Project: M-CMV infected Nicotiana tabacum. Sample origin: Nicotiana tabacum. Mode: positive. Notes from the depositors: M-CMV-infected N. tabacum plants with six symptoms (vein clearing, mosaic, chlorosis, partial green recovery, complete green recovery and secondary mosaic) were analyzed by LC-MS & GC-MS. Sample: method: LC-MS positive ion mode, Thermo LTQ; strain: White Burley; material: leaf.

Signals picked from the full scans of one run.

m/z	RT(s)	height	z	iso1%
883.6	318	1.7e4	-	-
921.1	318	1.7e4	-	-
193.1	318	1.5e4	-	-
862.3	318	2.3e4	-	-
372.2	319	4.4e4	-	-
327.4	319	3.9e4	-	-
743.5	319	3.8e4	1	53
277.4	319	2.7e4	-	-
643.8	319	2.5e4	-	-
276.2	319	1.7e4	-	-
354.6	319	1.7e4	-	-
648.9	319	1.4e4	-	-
118.9	319	1.4e4	-	-
294.2	319	4.0e4	-	-
577.2	319	3.2e4	-	-
317.3	319	3.0e4	-	-
576.5	319	3.0e4	-	-
149.1	319	2.7e4	-	-
412.4	319	2.4e4	-	-
685.6	319	1.7e4	-	-
607.1	319	1.5e4	-	-
293.4	320	6.0e4	-	-
578.1	320	4.3e4	-	-
660.5	320	3.3e4	-	-
571.1	320	2.9e4	-	-
105.0	320	2.8e4	-	-
613.0	320	2.6e4	1	51
982.7	320	1.5e4	-	-
621.2	320	1.4e4	-	-
904.0	320	5.8e4	-	-
370.2	320	4.3e4	-	-
522.9	320	4.1e4	-	-
970.1	320	3.1e4	-	-
310.2	320	2.3e4	-	-
888.8	320	2.3e4	-	-
924.9	320	1.7e4	-	-
615.1	320	1.4e4	-	-
930.4	320	1.4e4	-	-
306.1	321	5.5e4	-	-
570.6	321	2.9e4	-	-
441.2	321	2.3e4	-	-
890.9	321	1.7e4	-	-
968.0	321	1.6e4	-	-
192.3	321	1.4e4	-	-
421.3	321	5.7e4	1	24
493.5	321	4.4e4	-	-
699.9	321	3.9e4	-	-
713.8	321	2.6e4	-	-
882.3	321	1.5e4	-	-
902.3	321	1.5e4	-	-
861.7	322	1.8e4	-	-
708.1	322	1.6e4	1	64
195.4	322	2.0e4	-	-
641.9	322	2.0e4	-	-
931.2	322	1.7e4	-	-
404.2	323	7.6e4	1	27
386.1	323	6.2e4	-	-
322.2	323	6.1e4	-	-
308.3	323	4.8e4	-	-
409.4	323	4.3e4	1	32
369.2	323	4.1e4	-	-
323.3	323	3.3e4	-	-
313.4	323	2.9e4	-	-
929.9	323	2.3e4	-	-
264.2	323	2.1e4	-	-
122.1	323	1.7e4	-	-
241.2	323	1.6e4	-	-
959.9	323	1.5e4	-	-
767.2	324	3.3e4	1	57
642.8	324	2.1e4	-	-
353.4	324	2.1e4	-	-
960.4	324	2.0e4	1	57
226.3	324	1.5e4	-	-
390.2	324	1.5e4	-	-
263.4	324	1.4e4	-	-
885.7	324	6.4e4	1	68
854.1	324	4.2e4	-	-
206.2	324	4.1e4	-	-
227.1	324	3.3e4	-	-
965.8	324	3.1e4	1	66
931.8	324	2.2e4	-	-
883.4	324	2.0e4	-	-
716.2	324	2.0e4	-	-
632.6	324	2.0e4	-	-
826.2	324	1.6e4	-	-
567.1	324	1.6e4	-	-
387.5	324	1.5e4	-	-
834.9	324	1.5e4	1	72
425.4	325	7.9e4	-	-
397.1	325	7.2e4	1	30
906.1	325	6.8e4	-	-
904.3	325	6.5e4	1	63
577.6	325	6.3e4	-	-
421.0	325	5.2e4	-	-
909.7	325	4.7e4	-	-
300.3	325	4.6e4	-	-
702.6	325	4.1e4	-	-
578.3	325	4.0e4	-	-
879.2	325	3.2e4	-	-
465.1	325	3.1e4	-	-
179.3	325	2.6e4	-	-
889.6	325	2.4e4	-	-
853.3	325	2.3e4	-	-
911.8	325	2.3e4	1	66
975.5	325	2.2e4	-	-
231.3	325	2.2e4	-	-
238.2	325	2.0e4	-	-
215.2	325	1.9e4	-	-
862.9	325	1.8e4	-	-
697.5	325	1.8e4	-	-
730.9	325	1.7e4	-	-
930.8	325	1.7e4	-	-
948.9	325	1.6e4	-	-
419.7	325	7.5e4	-	-
629.5	325	6.1e4	-	-
576.7	325	3.8e4	-	-
633.8	325	2.8e4	-	-
642.3	325	2.4e4	-	-
902.2	325	2.2e4	1	81
602.1	325	2.0e4	-	-
286.4	326	3.5e4	-	-
345.4	326	7.1e4	1	35
639.2	326	1.4e4	-	-
537.6	327	6.6e4	1	26
903.6	327	3.7e4	-	-
532.4	327	3.6e4	-	-
258.2	327	2.2e4	-	-
705.8	328	2.9e4	-	-
353.3	328	1.8e4	-	-
953.9	328	1.5e4	-	-
923.6	328	1.5e4	1	60
332.2	328	3.7e4	-	-
908.8	328	2.8e4	-	-
957.6	328	2.4e4	-	-
269.3	328	2.4e4	-	-
854.6	328	2.0e4	1	50
270.2	328	1.9e4	-	-
642.5	328	1.7e4	-	-
268.4	328	3.1e4	-	-
882.0	328	3.0e4	-	-
315.3	328	2.0e4	-	-
851.8	328	1.9e4	-	-
854.9	328	1.9e4	-	-
643.3	328	1.7e4	-	-
192.2	328	1.5e4	-	-
707.7	328	1.5e4	-	-
299.2	329	6.5e4	-	-
321.4	329	5.8e4	-	-
338.2	329	2.7e4	-	-
601.8	329	2.3e4	1	43
878.6	329	1.7e4	-	-
860.8	329	1.6e4	-	-
325.1	329	7.0e4	-	-
397.2	329	5.8e4	1	23
560.6	329	5.5e4	-	-
322.3	329	4.9e4	-	-
233.4	329	1.9e4	-	-
215.2	329	1.8e4	-	-
406.1	329	1.5e4	-	-
997.2	329	1.4e4	-	-
615.2	330	1.6e4	-	-
685.0	330	1.5e4	-	-
314.3	330	1.5e4	-	-
722.8	330	2.8e4	-	-
850.6	330	2.4e4	-	-
934.9	330	1.4e4	-	-
318.2	331	6.9e4	-	-
384.4	331	5.8e4	-	-
555.1	331	2.7e4	1	54
380.3	331	6.3e4	1	28
423.3	331	5.0e4	1	42
445.5	331	2.1e4	1	43
361.6	331	1.6e4	-	-
271.3	332	5.5e4	-	-
782.9	332	3.2e4	1	56
319.3	332	3.0e4	-	-
326.3	332	2.8e4	-	-
331.4	332	2.8e4	-	-
933.8	332	2.7e4	-	-
371.4	332	2.1e4	-	-
328.3	332	2.0e4	-	-
780.7	332	1.9e4	-	-
760.8	332	5.1e4	-	-
370.3	332	3.7e4	-	-
905.0	332	3.4e4	-	-
863.1	332	2.1e4	-	-
376.4	332	2.1e4	-	-
781.8	332	1.6e4	-	-
849.6	332	1.5e4	-	-
837.1	333	3.8e4	1	84
928.6	333	1.7e4	-	-
701.6	333	6.8e4	-	-
837.4	333	5.9e4	1	54
585.5	333	3.8e4	1	32
903.7	333	2.9e4	-	-
288.2	333	2.6e4	-	-
399.5	333	2.2e4	-	-
312.4	333	1.4e4	-	-
228.3	334	1.4e4	-	-
336.2	334	3.5e4	-	-
341.5	334	3.4e4	-	-
296.1	334	2.6e4	-	-
854.0	334	1.9e4	-	-
160.3	334	1.9e4	-	-
325.4	335	4.3e4	-	-
320.3	335	3.5e4	-	-
902.0	335	1.6e4	-	-
999.5	335	1.5e4	-	-
612.4	335	1.5e4	-	-
879.7	336	3.5e4	-	-
761.3	336	2.6e4	-	-
329.4	336	2.7e4	-	-
272.3	336	2.1e4	-	-
337.4	337	7.1e4	1	20
758.2	337	6.9e4	1	71
880.4	337	4.8e4	-	-
882.5	337	2.4e4	-	-
614.7	337	2.2e4	-	-
315.6	337	2.0e4	-	-
644.6	337	1.8e4	1	57
912.8	337	1.8e4	-	-
900.1	337	1.5e4	-	-
308.1	337	6.4e4	-	-
907.8	337	4.0e4	-	-
307.5	337	3.3e4	-	-
905.7	337	2.9e4	-	-
910.7	337	2.8e4	-	-
629.1	337	2.6e4	-	-
888.8	337	2.0e4	1	79
463.1	337	1.9e4	1	30
512.5	337	1.6e4	1	41
629.7	337	1.4e4	-	-
721.7	337	6.7e4	-	-
346.3	337	5.7e4	-	-
291.2	337	3.2e4	-	-
627.9	337	3.0e4	-	-
351.5	337	2.9e4	-	-
313.3	337	2.6e4	-	-
429.5	337	2.2e4	-	-
473.5	337	2.0e4	-	-
866.8	337	1.9e4	1	59
568.5	337	1.7e4	-	-
468.6	337	1.7e4	-	-
377.6	337	1.6e4	-	-
335.3	337	1.6e4	-	-
808.9	337	1.6e4	1	52
723.8	337	1.5e4	-	-
518.6	337	1.4e4	-	-
380.3	338	4.4e4	-	-
292.2	338	4.4e4	1	29
336.3	338	4.3e4	-	-
385.5	338	3.0e4	-	-
297.3	338	2.7e4	1	25
496.4	338	2.1e4	-	-
330.3	338	3.3e4	-	-
270.3	339	4.1e4	-	-
427.3	340	2.9e4	1	32
355.4	340	2.0e4	-	-
350.4	340	1.8e4	-	-
95.4	340	6.9e4	-	-
443.6	340	4.9e4	-	-
449.6	340	4.7e4	1	40
613.7	340	1.9e4	-	-
906.6	340	1.8e4	-	-
331.5	340	1.6e4	-	-
538.2	340	7.4e4	1	36
953.7	340	4.1e4	-	-
394.5	340	1.8e4	-	-
792.4	341	1.9e4	-	-
766.4	341	1.8e4	-	-
935.5	341	1.7e4	-	-
932.8	341	1.9e4	-	-
792.1	341	1.6e4	-	-
271.3	342	4.4e4	-	-
881.6	342	3.3e4	-	-
300.4	342	2.8e4	-	-
836.6	342	1.5e4	-	-
278.5	343	3.8e4	-	-
879.9	343	3.4e4	-	-
322.4	343	2.8e4	-	-
294.7	343	2.4e4	-	-
816.5	343	2.4e4	-	-
889.9	343	1.6e4	-	-
381.4	343	1.4e4	-	-
863.5	343	1.5e4	-	-
341.3	343	1.4e4	-	-
256.4	343	6.1e4	1	20
311.4	343	4.6e4	-	-
289.4	343	3.5e4	-	-
702.8	344	3.3e4	-	-
879.5	344	2.6e4	-	-
915.9	344	2.3e4	1	75
994.6	344	2.2e4	-	-
975.6	344	1.7e4	1	68
357.4	344	1.7e4	-	-
705.0	344	1.4e4	-	-
685.3	344	6.3e4	1	68
833.3	344	4.8e4	1	71
832.2	344	4.1e4	-	-
200.3	344	2.7e4	-	-
817.6	344	1.9e4	-	-
999.6	344	1.8e4	-	-
448.2	344	1.6e4	-	-
902.4	345	2.0e4	-	-
282.5	346	4.0e4	1	24
569.8	346	1.5e4	-	-
612.4	346	1.4e4	-	-
331.2	346	5.0e4	-	-
421.2	346	3.7e4	1	26
905.6	346	2.9e4	-	-
904.6	346	2.2e4	-	-
332.2	346	2.1e4	-	-
997.8	346	1.8e4	1	84
883.9	346	1.6e4	-	-
863.2	346	1.6e4	-	-
879.8	347	4.0e4	-	-
777.8	347	3.2e4	1	79
374.3	347	1.6e4	-	-
95.4	348	5.2e4	-	-
773.6	348	1.8e4	-	-
90.9	348	4.7e4	-	-
931.8	348	2.2e4	-	-
903.8	349	3.6e4	-	-
792.0	349	1.8e4	-	-
340.5	349	1.5e4	-	-
160.3	349	2.3e4	-	-
826.3	349	3.4e4	1	64
774.4	350	5.2e4	-	-
848.9	350	4.3e4	1	70
882.0	350	2.7e4	-	-
935.9	350	2.7e4	-	-
904.8	351	3.1e4	-	-
930.7	351	1.7e4	-	-
943.9	351	1.5e4	-	-
936.8	351	2.4e4	-	-
775.6	351	2.3e4	-	-
918.7	351	1.7e4	1	73
228.2	351	1.7e4	-	-
361.3	351	1.6e4	-	-
364.2	351	1.6e4	-	-
965.2	351	1.5e4	-	-
941.9	352	4.6e4	1	51
771.1	352	3.1e4	-	-
365.4	352	1.8e4	-	-
924.7	352	1.7e4	1	77
638.6	352	1.5e4	-	-
360.3	352	3.8e4	-	-
429.5	352	3.4e4	1	41
813.8	352	1.9e4	-	-
926.9	352	1.8e4	-	-
853.7	352	1.7e4	-	-
469.6	352	1.6e4	-	-
934.8	353	1.7e4	-	-
863.6	353	1.6e4	1	53
295.1	353	2.8e4	-	-
777.5	353	2.2e4	1	57
776.5	353	2.0e4	-	-
287.1	353	1.5e4	-	-
906.6	353	3.4e4	-	-
838.9	353	2.4e4	1	65
643.6	353	1.7e4	-	-
642.0	354	2.9e4	-	-
917.7	354	2.0e4	-	-
300.4	354	1.7e4	-	-
822.6	354	1.6e4	-	-
881.3	354	3.6e4	-	-
898.6	355	1.4e4	-	-
907.7	355	5.0e4	-	-
792.0	355	1.6e4	1	51
904.4	356	4.2e4	-	-
568.5	356	2.7e4	-	-
854.0	356	2.7e4	-	-
803.8	356	2.6e4	1	72
892.7	356	1.5e4	-	-
811.8	356	1.5e4	1	80
278.5	356	4.2e4	-	-
805.9	356	3.6e4	-	-
432.3	356	1.8e4	1	42
975.2	356	1.4e4	-	-
880.6	357	3.4e4	-	-
975.6	357	1.8e4	-	-
159.0	357	4.7e4	-	-
664.6	357	2.5e4	1	37
294.8	357	2.4e4	-	-
907.0	357	2.3e4	-	-
878.9	357	2.0e4	-	-
685.6	357	1.4e4	-	-
876.7	357	3.6e4	-	-
806.8	357	3.4e4	1	77
911.7	357	3.2e4	-	-
705.9	357	3.1e4	1	67
210.2	357	2.7e4	-	-
679.7	357	1.7e4	-	-
884.1	357	1.6e4	-	-
898.8	357	1.6e4	-	-
968.0	357	1.6e4	1	43
680.3	358	4.1e4	1	67
663.6	358	3.7e4	-	-
303.5	358	2.5e4	-	-
788.8	358	2.3e4	-	-
